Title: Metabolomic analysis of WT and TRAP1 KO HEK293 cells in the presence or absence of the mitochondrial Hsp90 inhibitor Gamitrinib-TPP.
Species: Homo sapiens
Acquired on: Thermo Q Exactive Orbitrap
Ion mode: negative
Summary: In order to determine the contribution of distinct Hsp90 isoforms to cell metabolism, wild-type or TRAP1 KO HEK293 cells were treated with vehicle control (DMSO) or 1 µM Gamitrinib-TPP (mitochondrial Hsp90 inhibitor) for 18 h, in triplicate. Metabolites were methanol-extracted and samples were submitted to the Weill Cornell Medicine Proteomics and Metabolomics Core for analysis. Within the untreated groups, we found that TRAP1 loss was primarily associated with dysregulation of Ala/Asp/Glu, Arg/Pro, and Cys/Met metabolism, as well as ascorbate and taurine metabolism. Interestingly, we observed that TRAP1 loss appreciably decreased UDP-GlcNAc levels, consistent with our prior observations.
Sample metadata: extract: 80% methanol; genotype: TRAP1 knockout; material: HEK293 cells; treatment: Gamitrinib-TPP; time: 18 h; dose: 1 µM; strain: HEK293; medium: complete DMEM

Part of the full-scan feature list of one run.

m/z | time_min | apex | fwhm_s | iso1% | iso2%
119.947 | 11.20 | 3.7e4 | 13 | - | -
169.087 | 11.20 | 3.2e4 | 28 | - | -
272.007 | 11.20 | 3.2e4 | 9 | - | -
155.021 | 11.20 | 2.3e4 | 17 | - | -
270.065 | 11.22 | 2.5e5 | 15 | 14 | -
219.953 | 11.22 | 7.1e4 | 10 | - | -
221.950 | 11.22 | 5.2e4 | 9 | - | -
155.009 | 11.22 | 3.5e4 | 31 | - | -
104.032 | 11.22 | 3.3e4 | 13 | - | -
74.962 | 11.22 | 3.1e4 | 17 | - | -
150.023 | 11.22 | 3.1e4 | 9 | - | -
104.039 | 11.22 | 2.9e4 | 12 | - | -
210.065 | 11.25 | 5.8e4 | 13 | - | -
378.089 | 11.25 | 3.8e4 | 19 | - | -
344.019 | 11.25 | 3.6e4 | 10 | - | -
177.968 | 11.25 | 2.7e4 | 6 | - | -
149.061 | 11.25 | 2.4e4 | 27 | - | -
364.889 | 11.27 | 1.5e5 | 15 | 21 | 47
243.028 | 11.27 | 1.4e5 | 18 | - | -
233.924 | 11.27 | 7.2e4 | 17 | - | -
182.013 | 11.27 | 5.9e4 | 14 | - | -
138.031 | 11.27 | 5.4e4 | 48 | - | -
189.013 | 11.27 | 4.8e4 | 8 | - | -
289.019 | 11.27 | 4.7e4 | 5 | - | -
119.039 | 11.27 | 2.5e4 | 11 | - | -
235.954 | 11.29 | 2.7e5 | 18 | - | -
287.912 | 11.29 | 2.3e5 | 19 | 11 | -
173.957 | 11.29 | 1.7e5 | 25 | - | -
268.902 | 11.29 | 1.3e5 | 14 | - | -
278.999 | 11.29 | 9.8e4 | 13 | 23 | -
355.978 | 11.29 | 9.0e4 | 10 | - | -
195.906 | 11.29 | 7.2e4 | 26 | - | -
310.902 | 11.29 | 5.5e4 | 18 | - | -
313.931 | 11.29 | 5.3e4 | 13 | - | -
91.030 | 11.29 | 4.6e4 | 28 | - | -
174.993 | 11.29 | 4.1e4 | 24 | - | -
294.037 | 11.29 | 4.0e4 | 9 | - | -
243.997 | 11.29 | 3.0e4 | 6 | - | -
158.989 | 11.29 | 2.9e4 | 24 | - | -
71.014 | 11.29 | 2.7e4 | 12 | - | -
